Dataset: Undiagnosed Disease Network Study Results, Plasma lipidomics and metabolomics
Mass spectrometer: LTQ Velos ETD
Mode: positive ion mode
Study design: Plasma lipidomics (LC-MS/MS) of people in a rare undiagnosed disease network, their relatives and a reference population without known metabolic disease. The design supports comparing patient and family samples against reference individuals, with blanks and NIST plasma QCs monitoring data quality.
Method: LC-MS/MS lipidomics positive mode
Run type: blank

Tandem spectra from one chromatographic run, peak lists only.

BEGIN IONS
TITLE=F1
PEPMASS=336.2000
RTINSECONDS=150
318.205 999
336.199 897
319.268 471
276.220 229
301.171 163
300.281 131
248.165 123
115.087 119
123.024 117
278.198 115
END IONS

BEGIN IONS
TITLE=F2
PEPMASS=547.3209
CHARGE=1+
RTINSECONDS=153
529.519 999
487.193 670
530.344 559
417.313 547
459.278 349
528.701 345
512.321 253
489.391 181
511.390 163
341.178 152
END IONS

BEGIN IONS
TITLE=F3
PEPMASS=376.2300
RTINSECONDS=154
359.217 999
157.082 573
341.127 360
99.038 342
97.071 146
113.058 130
169.095 71
123.121 70
316.176 64
115.141 60
END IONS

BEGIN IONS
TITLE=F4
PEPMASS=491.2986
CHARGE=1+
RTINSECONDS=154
474.451 999
475.255 619
362.238 410
457.294 341
157.070 213
432.230 212
483.522 203
123.144 172
113.024 132
111.089 127
END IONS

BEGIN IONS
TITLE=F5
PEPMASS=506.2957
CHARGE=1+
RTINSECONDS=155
489.220 999
506.298 746
488.335 582
471.261 368
376.217 298
157.078 284
446.136 250
123.115 184
487.354 155
169.121 151
END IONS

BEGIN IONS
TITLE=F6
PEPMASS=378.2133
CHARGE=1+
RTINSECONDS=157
361.234 999
360.247 798
115.123 676
99.033 572
157.108 497
248.275 406
111.025 393
343.281 366
112.972 284
318.058 271
END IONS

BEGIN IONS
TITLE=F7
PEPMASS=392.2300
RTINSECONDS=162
375.145 999
374.355 764
99.037 283
357.186 247
113.135 238
157.094 194
97.074 176
332.226 174
348.338 161
170.971 145
END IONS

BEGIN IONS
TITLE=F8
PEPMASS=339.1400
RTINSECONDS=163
321.189 999
279.113 796
251.106 408
209.041 335
225.099 176
281.124 175
239.196 170
293.088 169
277.116 152
265.107 147
END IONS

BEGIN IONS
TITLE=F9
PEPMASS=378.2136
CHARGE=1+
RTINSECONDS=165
361.142 999
360.321 843
99.044 660
157.134 513
248.183 387
115.090 351
113.074 340
97.096 298
318.057 270
343.149 265
END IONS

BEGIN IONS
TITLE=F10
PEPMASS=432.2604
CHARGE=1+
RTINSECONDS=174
416.266 999
415.280 860
373.166 203
398.287 170
387.195 161
388.287 102
345.168 100
397.282 98
319.200 92
303.238 88
END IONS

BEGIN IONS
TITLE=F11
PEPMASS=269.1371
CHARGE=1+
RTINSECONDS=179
251.199 999
209.091 179
223.187 165
123.094 165
169.179 115
181.182 112
211.195 90
191.201 72
165.116 63
109.140 59
END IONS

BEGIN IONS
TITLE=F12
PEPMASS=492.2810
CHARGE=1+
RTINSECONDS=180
474.434 999
475.268 963
457.126 513
473.701 356
362.226 347
432.297 312
123.133 206
157.045 173
429.290 172
447.277 155
END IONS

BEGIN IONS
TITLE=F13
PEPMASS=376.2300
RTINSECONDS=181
359.217 999
157.052 529
341.164 450
99.076 398
331.172 107
246.259 103
97.119 101
313.193 94
113.100 80
169.140 72
END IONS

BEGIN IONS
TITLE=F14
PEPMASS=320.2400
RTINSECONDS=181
320.244 999
146.118 177
99.044 70
97.065 60
159.066 59
115.076 44
113.060 41
101.060 39
127.075 21
123.080 20
END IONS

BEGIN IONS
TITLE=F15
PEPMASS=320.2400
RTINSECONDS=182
303.107 999
302.305 388
284.947 309
159.060 211
157.138 125
99.050 123
115.093 110
97.119 106
169.145 102
113.137 99
END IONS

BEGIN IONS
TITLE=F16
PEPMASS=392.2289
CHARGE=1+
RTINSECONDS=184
375.142 999
374.304 511
357.182 356
99.034 299
113.015 266
157.096 208
97.112 201
115.047 156
329.232 147
262.167 146
END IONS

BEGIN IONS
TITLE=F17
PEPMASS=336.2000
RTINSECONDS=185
97.065 999
318.212 745
131.071 658
164.108 573
123.081 501
115.075 501
204.139 481
222.151 410
121.091 404
138.092 375
END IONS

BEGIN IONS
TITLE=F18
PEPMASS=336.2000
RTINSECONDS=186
318.154 999
319.121 703
276.205 219
301.223 159
300.321 158
114.976 146
278.216 136
123.164 121
308.178 105
291.156 102
END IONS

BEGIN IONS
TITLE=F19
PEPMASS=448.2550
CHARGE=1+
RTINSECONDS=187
431.248 999
413.194 361
430.416 331
318.288 265
169.117 221
403.269 195
385.208 170
97.057 162
371.099 158
99.065 140
END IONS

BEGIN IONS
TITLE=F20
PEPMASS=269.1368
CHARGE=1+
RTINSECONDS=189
251.117 999
209.066 205
223.085 175
233.212 167
123.068 144
169.070 122
181.212 109
195.099 68
127.126 67
205.175 66
END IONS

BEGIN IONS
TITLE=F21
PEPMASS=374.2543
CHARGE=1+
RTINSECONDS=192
374.255 999
146.118 783
113.060 419
END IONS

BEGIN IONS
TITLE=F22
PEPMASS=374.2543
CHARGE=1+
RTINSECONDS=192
146.107 999
86.107 462
113.028 199
357.191 188
339.102 52
356.231 35
329.235 34
297.174 31
END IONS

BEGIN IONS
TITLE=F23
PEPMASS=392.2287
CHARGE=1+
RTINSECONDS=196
375.177 999
374.316 671
357.109 389
113.073 286
99.076 275
157.025 264
329.256 154
149.058 141
115.116 137
262.162 134
END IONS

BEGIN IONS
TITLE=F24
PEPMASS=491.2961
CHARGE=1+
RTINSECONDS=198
474.372 999
475.248 792
457.079 383
432.265 364
362.244 292
157.167 208
123.092 192
113.153 175
429.317 175
473.314 131
END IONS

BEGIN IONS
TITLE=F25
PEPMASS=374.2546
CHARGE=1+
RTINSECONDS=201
374.259 999
357.205 351
146.098 214
86.103 145
113.037 89
339.150 75
329.082 59
297.204 53
356.410 40
311.275 25
END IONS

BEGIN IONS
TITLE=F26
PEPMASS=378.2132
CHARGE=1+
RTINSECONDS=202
361.283 999
360.228 626
157.113 427
115.074 326
123.129 318
113.135 312
97.096 310
141.064 309
111.067 251
343.254 250
END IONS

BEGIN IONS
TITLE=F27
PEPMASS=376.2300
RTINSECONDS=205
359.130 999
157.014 409
341.147 362
98.987 304
358.352 160
97.035 100
313.163 90
113.060 87
331.244 86
169.065 70
END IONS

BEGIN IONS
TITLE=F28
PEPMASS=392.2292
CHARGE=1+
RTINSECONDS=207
375.190 999
374.252 521
357.179 339
113.080 318
99.063 315
157.139 226
329.281 195
115.051 140
149.125 132
262.178 130
END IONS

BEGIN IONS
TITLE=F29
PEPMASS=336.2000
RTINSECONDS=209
97.065 999
318.210 920
144.102 880
113.060 837
318.246 808
99.044 730
318.178 705
90.091 668
123.080 608
162.113 560
END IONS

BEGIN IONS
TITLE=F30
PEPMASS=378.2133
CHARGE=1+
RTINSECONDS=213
361.144 999
360.073 897
157.075 518
99.022 437
97.127 377
343.251 355
115.041 290
248.222 283
101.097 276
113.054 265
END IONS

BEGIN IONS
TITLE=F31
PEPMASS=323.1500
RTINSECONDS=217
305.183 999
263.127 365
265.116 189
209.075 187
277.142 181
287.200 137
235.148 129
223.154 122
179.079 114
123.040 101
END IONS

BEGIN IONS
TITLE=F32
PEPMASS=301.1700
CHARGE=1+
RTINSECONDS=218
283.149 999
301.172 963
284.171 607
255.219 410
241.164 366
240.230 348
243.102 176
259.177 164
213.081 134
273.296 133
END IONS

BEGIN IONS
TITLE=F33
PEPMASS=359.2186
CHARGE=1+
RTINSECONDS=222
341.147 999
342.189 526
298.951 192
271.212 182
313.193 167
314.185 151
331.340 117
324.180 107
295.984 105
273.069 93
END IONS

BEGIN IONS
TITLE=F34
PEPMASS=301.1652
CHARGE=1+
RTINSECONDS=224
240.232 999
124.064 706
98.083 693
284.260 659
268.166 645
172.063 619
END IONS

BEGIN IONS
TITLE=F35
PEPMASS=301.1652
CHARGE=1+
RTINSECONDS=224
283.157 999
240.246 321
284.096 272
243.159 177
255.038 144
199.081 97
201.157 90
191.217 86
197.119 68
227.132 65
END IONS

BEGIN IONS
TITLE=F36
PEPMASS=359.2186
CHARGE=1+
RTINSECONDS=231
342.222 999
341.140 926
255.120 311
313.078 261
299.002 199
314.125 194
301.232 184
297.300 159
215.025 143
271.078 135
END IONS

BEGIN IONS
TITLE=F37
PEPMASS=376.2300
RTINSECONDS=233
359.182 999
157.042 655
341.162 409
99.047 370
358.417 231
376.235 140
97.046 109
313.126 103
113.037 100
169.100 89
END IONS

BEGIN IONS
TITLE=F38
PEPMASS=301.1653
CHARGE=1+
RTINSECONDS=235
283.209 999
284.212 672
240.224 447
241.053 289
273.262 187
97.086 154
243.121 152
256.082 141
201.228 139
211.213 133
END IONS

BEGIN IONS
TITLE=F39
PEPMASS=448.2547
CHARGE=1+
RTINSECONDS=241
431.196 999
318.197 382
413.294 316
169.057 252
430.263 235
99.033 151
403.214 151
385.121 146
113.114 142
97.025 133
END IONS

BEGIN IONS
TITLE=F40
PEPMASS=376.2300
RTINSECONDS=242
359.157 999
157.048 502
341.157 380
99.061 376
358.434 205
113.057 124
97.099 104
169.124 101
299.106 84
123.073 84
END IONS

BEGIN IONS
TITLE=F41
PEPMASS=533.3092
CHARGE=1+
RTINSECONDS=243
515.325 999
516.277 651
524.899 600
473.391 429
475.301 256
498.385 225
403.290 183
445.290 161
497.381 155
435.226 123
END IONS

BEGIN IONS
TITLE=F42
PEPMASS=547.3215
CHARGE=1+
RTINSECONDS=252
547.327 999
530.284 814
529.384 800
417.259 439
487.252 303
528.614 288
512.276 248
489.000 220
449.121 164
459.337 145
END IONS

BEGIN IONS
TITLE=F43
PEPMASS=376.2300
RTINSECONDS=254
359.160 999
157.042 551
341.169 404
99.035 349
358.370 246
97.060 115
113.035 115
123.067 86
169.015 82
299.119 74
END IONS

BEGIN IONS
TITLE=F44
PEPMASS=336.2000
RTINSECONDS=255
318.283 999
319.237 519
115.122 182
276.085 137
301.169 132
290.353 124
278.230 123
123.144 121
300.210 115
97.116 98
END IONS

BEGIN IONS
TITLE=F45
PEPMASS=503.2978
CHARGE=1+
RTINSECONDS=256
264.269 999
503.304 970
97.065 419
280.264 416
123.042 380
265.273 305
197.079 235
123.080 235
371.215 235
109.101 230
END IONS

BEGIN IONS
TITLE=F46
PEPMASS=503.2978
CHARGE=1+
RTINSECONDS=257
485.343 999
486.264 765
443.156 303
468.199 295
415.094 242
459.242 225
445.257 216
373.242 189
371.258 167
405.039 146
END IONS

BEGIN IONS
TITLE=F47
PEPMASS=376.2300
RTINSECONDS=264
359.152 999
157.040 475
341.131 430
99.048 345
358.403 231
97.029 109
113.049 107
299.149 107
169.063 94
123.011 68
END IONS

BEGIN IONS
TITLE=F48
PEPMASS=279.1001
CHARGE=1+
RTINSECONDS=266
261.158 999
243.233 142
221.152 129
233.167 113
219.113 96
205.156 58
123.087 53
237.125 51
191.131 51
137.167 45
END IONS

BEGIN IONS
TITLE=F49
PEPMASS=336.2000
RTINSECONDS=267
318.219 999
319.201 364
276.138 162
278.221 120
97.118 111
294.092 106
301.202 104
99.056 93
292.285 90
248.299 76
END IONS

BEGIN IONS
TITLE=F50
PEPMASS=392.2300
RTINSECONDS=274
375.173 999
374.333 526
392.234 405
357.136 357
157.116 350
99.025 299
113.027 265
115.044 163
101.114 140
329.163 135
END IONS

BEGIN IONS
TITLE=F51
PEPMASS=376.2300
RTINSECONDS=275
359.179 999
157.118 509
341.187 414
99.058 341
358.309 208
115.085 95
299.146 82
169.114 77
111.108 70
125.082 61
END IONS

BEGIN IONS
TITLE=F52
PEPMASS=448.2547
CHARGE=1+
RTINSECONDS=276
431.191 999
413.274 342
318.266 317
430.493 288
169.034 260
403.217 185
99.099 175
115.100 162
123.047 150
109.044 137
END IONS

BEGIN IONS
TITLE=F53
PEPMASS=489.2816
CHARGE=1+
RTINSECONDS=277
471.221 999
472.246 905
480.811 646
429.283 268
454.346 234
401.299 209
431.312 184
453.373 181
359.222 124
443.393 117
END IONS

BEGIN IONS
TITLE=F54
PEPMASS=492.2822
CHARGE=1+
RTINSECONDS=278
474.468 999
475.276 781
492.288 674
362.203 356
457.174 351
432.269 325
123.040 209
157.093 194
473.420 181
113.018 147
END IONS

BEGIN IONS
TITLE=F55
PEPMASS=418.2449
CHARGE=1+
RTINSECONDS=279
401.211 999
400.478 288
383.284 264
341.137 162
99.047 130
373.179 126
157.021 99
355.195 92
123.144 90
97.042 79
END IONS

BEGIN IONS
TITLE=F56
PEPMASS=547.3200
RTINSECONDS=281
529.429 999
530.321 766
417.378 390
528.654 315
487.225 306
512.441 288
489.310 182
459.359 142
449.167 134
511.447 131
END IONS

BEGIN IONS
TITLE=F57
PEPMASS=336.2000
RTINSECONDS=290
318.173 999
319.148 505
301.280 212
123.132 187
276.178 183
278.229 170
115.130 164
290.242 144
111.122 101
300.167 94
END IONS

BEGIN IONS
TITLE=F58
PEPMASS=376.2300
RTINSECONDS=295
359.165 999
157.087 576
341.164 385
99.062 321
358.316 250
97.120 127
113.128 100
122.989 89
313.207 87
141.134 72
END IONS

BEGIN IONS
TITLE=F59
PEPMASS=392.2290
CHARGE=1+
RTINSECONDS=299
375.208 999
374.257 623
392.233 608
157.055 365
357.231 345
99.022 279
113.105 237
115.124 197
97.120 190
329.238 165
END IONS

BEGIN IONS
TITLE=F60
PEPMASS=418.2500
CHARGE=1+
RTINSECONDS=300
401.219 999
383.125 316
400.248 275
341.315 118
99.078 96
157.151 88
97.004 79
113.008 77
355.195 73
373.195 67
END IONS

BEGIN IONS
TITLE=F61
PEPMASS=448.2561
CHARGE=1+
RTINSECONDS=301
431.250 999
318.188 342
413.192 315
430.314 250
169.112 219
403.254 213
115.117 150
99.125 148
113.117 142
123.077 138
END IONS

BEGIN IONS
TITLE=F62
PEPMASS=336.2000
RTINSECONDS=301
318.208 999
318.250 834
97.065 588
123.081 560
95.085 448
204.139 396
138.091 383
273.158 307
229.252 271
207.875 265
END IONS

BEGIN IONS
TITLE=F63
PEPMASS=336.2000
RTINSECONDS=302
318.310 999
319.170 538
115.135 152
248.301 112
290.297 108
123.153 87
300.358 87
276.203 86
99.114 86
278.261 86
END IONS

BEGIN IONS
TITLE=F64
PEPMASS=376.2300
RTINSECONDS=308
359.170 999
157.070 530
341.132 363
99.104 351
358.288 261
97.065 124
113.040 113
115.044 81
141.082 66
111.117 65
END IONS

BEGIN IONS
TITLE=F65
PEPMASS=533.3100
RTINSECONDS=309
515.331 999
516.253 527
524.770 477
498.369 254
403.290 250
473.204 238
475.307 182
445.278 142
497.361 139
514.671 139
END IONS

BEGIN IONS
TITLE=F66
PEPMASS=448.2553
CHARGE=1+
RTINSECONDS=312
431.243 999
318.205 367
403.228 356
430.416 355
413.177 302
169.116 284
99.052 176
157.121 157
123.086 145
109.133 127
END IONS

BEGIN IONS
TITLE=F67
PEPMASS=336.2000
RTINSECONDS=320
318.211 999
123.081 617
318.242 527
164.107 455
204.138 418
109.101 415
101.059 277
97.065 274
276.131 272
109.066 218
END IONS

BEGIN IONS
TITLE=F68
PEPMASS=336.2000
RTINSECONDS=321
318.195 999
319.218 621
276.190 253
301.172 193
115.058 154
278.250 119
222.069 114
248.185 86
123.124 78
290.312 75
END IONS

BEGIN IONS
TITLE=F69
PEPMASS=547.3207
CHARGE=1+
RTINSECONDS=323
529.546 999
530.369 642
417.246 339
528.769 333
487.190 287
512.305 230
489.245 187
459.270 157
501.462 107
503.358 104
END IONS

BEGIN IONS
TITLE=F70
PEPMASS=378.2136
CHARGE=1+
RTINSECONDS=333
361.190 999
360.337 681
98.989 488
97.107 455
157.138 447
248.198 388
115.085 363
359.380 284
113.140 256
318.234 254
END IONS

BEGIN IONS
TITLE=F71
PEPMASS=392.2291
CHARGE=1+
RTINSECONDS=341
375.179 999
374.329 606
357.227 302
157.059 274
99.029 272
113.127 238
97.111 159
123.158 143
356.082 119
329.312 118
END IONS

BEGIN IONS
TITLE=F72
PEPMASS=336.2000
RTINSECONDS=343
318.237 999
319.171 526
300.282 203
290.248 177
115.153 145
276.186 138
301.237 115
101.102 112
95.131 100
97.114 96
END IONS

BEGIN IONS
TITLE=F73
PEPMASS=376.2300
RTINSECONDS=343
359.174 999
157.021 517
341.081 389
99.033 356
358.380 259
97.070 117
299.140 99
169.052 89
313.047 86
113.048 82
END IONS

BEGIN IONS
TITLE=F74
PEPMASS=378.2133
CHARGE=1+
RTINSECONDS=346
361.224 999
359.995 995
99.040 659
97.063 543
157.054 526
115.073 477
248.105 428
113.052 342
123.103 300
101.017 298
END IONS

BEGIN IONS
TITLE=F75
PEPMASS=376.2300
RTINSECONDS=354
359.174 999
157.056 579
341.106 466
99.039 439
358.277 259
113.046 110
97.074 101
111.141 94
316.296 78
169.132 76
END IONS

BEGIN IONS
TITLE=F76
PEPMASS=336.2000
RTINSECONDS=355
318.224 999
319.160 405
248.266 123
301.265 117
278.245 115
276.276 114
274.227 106
300.251 103
131.104 94
101.131 90
END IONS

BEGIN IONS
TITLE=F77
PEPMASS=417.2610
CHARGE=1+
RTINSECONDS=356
401.241 999
383.192 290
341.233 197
373.066 166
157.113 163
99.077 160
399.692 124
113.095 100
358.067 85
123.162 82
END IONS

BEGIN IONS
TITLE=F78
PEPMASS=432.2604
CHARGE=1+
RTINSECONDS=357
415.241 999
414.509 137
397.163 110
381.226 57
123.022 54
355.169 50
113.020 49
99.066 45
111.033 42
302.170 37
END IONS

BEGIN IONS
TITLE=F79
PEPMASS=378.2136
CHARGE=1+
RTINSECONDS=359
360.286 999
361.159 816
99.095 704
115.055 652
157.062 631
113.057 604
97.003 387
248.194 381
122.993 316
318.074 298
END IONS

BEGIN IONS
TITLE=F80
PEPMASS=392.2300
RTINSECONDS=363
375.176 999
374.299 641
357.152 357
99.042 296
157.070 294
113.108 254
97.122 237
373.279 177
149.097 165
115.099 140
END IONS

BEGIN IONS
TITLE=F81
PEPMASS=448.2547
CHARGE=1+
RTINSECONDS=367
431.259 999
403.157 526
430.526 411
318.232 387
413.149 369
169.081 301
115.069 185
99.077 181
157.026 170
371.247 166
END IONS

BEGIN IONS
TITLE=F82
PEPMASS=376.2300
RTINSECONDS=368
359.140 999
157.072 482
341.197 388
99.052 330
358.240 256
97.068 84
113.088 80
123.141 70
169.133 67
357.318 60
END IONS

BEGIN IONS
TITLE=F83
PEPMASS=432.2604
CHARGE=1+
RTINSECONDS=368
415.265 999
397.239 137
355.150 59
113.052 50
381.248 47
99.042 43
302.283 43
123.066 41
369.271 38
111.149 38
END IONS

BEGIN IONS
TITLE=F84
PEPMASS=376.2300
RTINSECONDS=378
99.044 999
97.065 423
157.086 422
115.076 372
113.060 258
142.099 238
141.092 226
101.060 186
123.080 157
111.081 106
END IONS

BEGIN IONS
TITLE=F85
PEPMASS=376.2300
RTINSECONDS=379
359.169 999
157.027 568
99.077 379
341.196 362
358.352 303
97.086 127
169.128 105
299.233 90
113.118 88
316.147 85
END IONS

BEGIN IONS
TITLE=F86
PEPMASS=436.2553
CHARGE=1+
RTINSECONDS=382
418.380 999
419.238 785
401.256 337
99.039 316
157.149 283
123.140 212
376.206 210
321.290 177
113.133 175
141.126 175
END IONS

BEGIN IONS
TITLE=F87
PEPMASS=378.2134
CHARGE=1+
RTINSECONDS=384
360.334 999
361.266 917
99.101 637
115.091 480
157.117 474
113.109 403
123.074 370
97.055 326
248.185 320
111.140 284
END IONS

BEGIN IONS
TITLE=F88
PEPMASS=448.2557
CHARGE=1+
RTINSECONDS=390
431.244 999
403.249 577
430.309 371
413.297 342
318.211 315
169.128 245
99.067 185
429.307 165
157.050 164
123.022 161
END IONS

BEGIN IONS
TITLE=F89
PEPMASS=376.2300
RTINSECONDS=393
359.166 999
157.050 592
341.127 440
99.031 329
358.306 284
97.045 112
316.077 95
113.068 91
299.108 86
357.437 85
END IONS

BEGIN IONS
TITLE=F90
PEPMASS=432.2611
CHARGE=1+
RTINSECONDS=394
415.278 999
414.447 167
397.239 116
381.240 57
99.042 52
113.090 51
413.360 43
123.058 42
312.343 41
157.058 41
END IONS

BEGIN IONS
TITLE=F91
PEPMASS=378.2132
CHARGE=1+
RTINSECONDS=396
360.263 999
361.272 931
99.063 621
113.017 569
248.128 558
157.012 499
343.194 441
115.115 431
141.095 384
123.108 345
END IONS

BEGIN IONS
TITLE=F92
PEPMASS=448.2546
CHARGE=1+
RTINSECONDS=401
431.190 999
403.266 694
430.296 512
413.286 367
318.176 315
169.016 235
429.323 221
99.037 197
115.124 195
141.023 173
END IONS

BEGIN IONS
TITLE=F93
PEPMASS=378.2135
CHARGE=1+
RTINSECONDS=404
360.265 999
361.205 757
99.031 412
248.120 406
157.042 404
97.029 379
115.032 352
113.043 339
111.139 278
101.040 266
END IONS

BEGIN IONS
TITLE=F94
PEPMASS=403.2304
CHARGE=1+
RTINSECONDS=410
329.107 999
385.257 201
283.285 157
361.261 111
386.158 110
273.013 53
284.356 45
343.253 41
384.345 41
END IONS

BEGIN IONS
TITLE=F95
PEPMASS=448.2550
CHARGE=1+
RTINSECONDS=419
431.220 999
403.168 680
430.356 479
318.266 327
413.286 282
169.042 225
141.055 204
371.061 203
429.304 194
99.027 152
END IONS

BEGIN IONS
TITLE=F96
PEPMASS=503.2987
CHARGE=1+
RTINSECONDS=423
486.341 999
485.370 897
443.205 187
445.280 159
459.409 146
468.300 144
415.038 113
421.156 110
484.432 92
371.318 84
END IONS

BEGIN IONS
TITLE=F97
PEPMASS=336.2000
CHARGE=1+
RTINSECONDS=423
318.210 999
123.081 757
164.108 581
318.173 457
109.102 366
123.042 330
124.085 260
264.163 243
264.333 240
296.979 237
END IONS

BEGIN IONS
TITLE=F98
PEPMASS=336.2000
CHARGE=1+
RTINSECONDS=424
318.202 999
319.156 525
301.272 157
276.234 149
300.210 145
277.172 131
123.165 99
290.341 95
97.035 88
278.235 78
END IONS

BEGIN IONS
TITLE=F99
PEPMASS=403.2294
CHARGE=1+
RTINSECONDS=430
283.264 999
129.018 223
284.267 217
185.082 200
139.003 110
157.014 108
384.228 106
255.121 68
109.101 57
123.081 54
END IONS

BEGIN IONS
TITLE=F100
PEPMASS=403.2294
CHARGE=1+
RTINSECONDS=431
329.125 999
385.325 223
283.315 214
386.225 151
361.280 102
343.199 57
273.059 56
284.291 54
345.238 41
367.337 35
END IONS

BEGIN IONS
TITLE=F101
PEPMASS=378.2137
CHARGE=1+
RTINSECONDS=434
361.173 999
360.263 952
99.127 462
115.108 386
113.034 359
157.032 349
318.158 304
141.153 302
248.113 281
343.258 235
END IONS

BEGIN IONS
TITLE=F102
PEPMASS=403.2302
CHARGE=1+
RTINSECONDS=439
283.264 999
284.267 228
129.018 129
185.082 106
384.228 98
255.119 47
123.081 39
385.232 36
121.101 32
157.013 31
END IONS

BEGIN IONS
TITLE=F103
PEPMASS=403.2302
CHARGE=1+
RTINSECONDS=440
329.163 999
385.299 402
283.240 401
386.259 188
361.198 155
284.283 114
328.324 84
273.023 71
367.349 58
384.262 56
END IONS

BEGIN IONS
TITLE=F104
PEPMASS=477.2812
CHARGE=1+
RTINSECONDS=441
459.347 999
460.339 528
417.190 232
441.323 166
419.243 143
389.337 129
468.810 101
421.268 100
431.283 94
377.223 86
END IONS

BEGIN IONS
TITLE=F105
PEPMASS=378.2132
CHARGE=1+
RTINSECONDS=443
361.208 999
360.287 873
99.122 596
157.069 485
115.062 387
343.075 357
123.076 323
248.214 306
318.131 280
113.131 252
END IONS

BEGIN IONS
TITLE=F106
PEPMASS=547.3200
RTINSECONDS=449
547.316 999
529.220 859
530.411 511
417.263 178
459.344 147
487.390 130
503.329 99
511.587 98
489.345 88
538.573 83
END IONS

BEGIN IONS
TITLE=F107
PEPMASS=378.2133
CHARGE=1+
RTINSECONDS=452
361.168 999
360.348 952
98.991 745
157.047 506
248.176 454
115.131 421
97.072 371
123.166 339
113.047 337
101.130 286
END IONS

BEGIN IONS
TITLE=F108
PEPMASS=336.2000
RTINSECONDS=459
318.273 999
319.331 565
248.193 167
276.162 157
123.163 140
301.210 124
300.205 111
278.288 94
101.107 75
290.239 70
END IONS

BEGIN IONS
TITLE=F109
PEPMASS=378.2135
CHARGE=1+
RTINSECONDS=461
360.256 999
361.174 939
157.054 460
99.118 441
115.048 420
248.108 304
343.114 281
101.119 245
123.025 244
113.106 237
END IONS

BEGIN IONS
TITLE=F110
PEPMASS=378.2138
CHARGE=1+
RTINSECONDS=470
360.319 999
361.165 996
99.134 615
157.054 542
115.043 472
343.257 441
248.202 407
97.032 362
113.141 351
318.247 283
END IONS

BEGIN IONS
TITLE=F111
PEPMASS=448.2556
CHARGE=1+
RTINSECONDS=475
431.204 999
430.352 385
403.214 352
318.291 293
413.308 279
169.115 207
99.124 175
97.077 141
157.053 137
429.365 135
END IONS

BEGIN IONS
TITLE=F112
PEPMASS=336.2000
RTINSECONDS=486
318.261 999
319.239 593
276.249 217
301.296 130
123.158 125
99.129 124
248.072 109
277.150 90
292.211 85
283.813 78
END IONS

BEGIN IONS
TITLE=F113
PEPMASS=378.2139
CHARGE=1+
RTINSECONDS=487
360.358 999
361.176 959
157.025 715
99.106 567
115.000 515
97.127 464
113.020 421
343.231 412
248.016 326
195.226 313
END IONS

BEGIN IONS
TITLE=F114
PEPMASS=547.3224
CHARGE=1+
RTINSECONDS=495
529.456 999
530.304 708
528.613 420
487.234 274
512.264 218
417.400 210
489.335 176
459.365 163
511.273 114
503.423 92
END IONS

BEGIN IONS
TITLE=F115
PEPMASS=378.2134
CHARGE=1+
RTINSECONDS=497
361.159 999
360.248 789
99.014 670
157.053 387
97.084 380
115.062 380
318.058 294
248.073 271
111.042 269
343.235 267
END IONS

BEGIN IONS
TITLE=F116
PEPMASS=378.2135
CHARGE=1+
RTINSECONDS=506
361.160 999
360.269 901
157.150 547
99.054 526
115.136 419
318.034 361
97.059 306
111.040 266
113.031 257
343.262 235
END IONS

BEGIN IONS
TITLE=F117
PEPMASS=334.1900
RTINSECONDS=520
317.128 999
316.120 564
113.131 292
171.184 256
169.112 241
101.065 215
299.221 190
167.140 176
149.144 175
97.063 166
END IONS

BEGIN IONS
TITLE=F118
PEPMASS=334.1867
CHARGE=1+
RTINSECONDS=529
317.145 999
316.207 659
97.113 330
101.097 283
171.161 254
169.126 231
99.050 225
167.149 218
149.074 204
113.153 190
END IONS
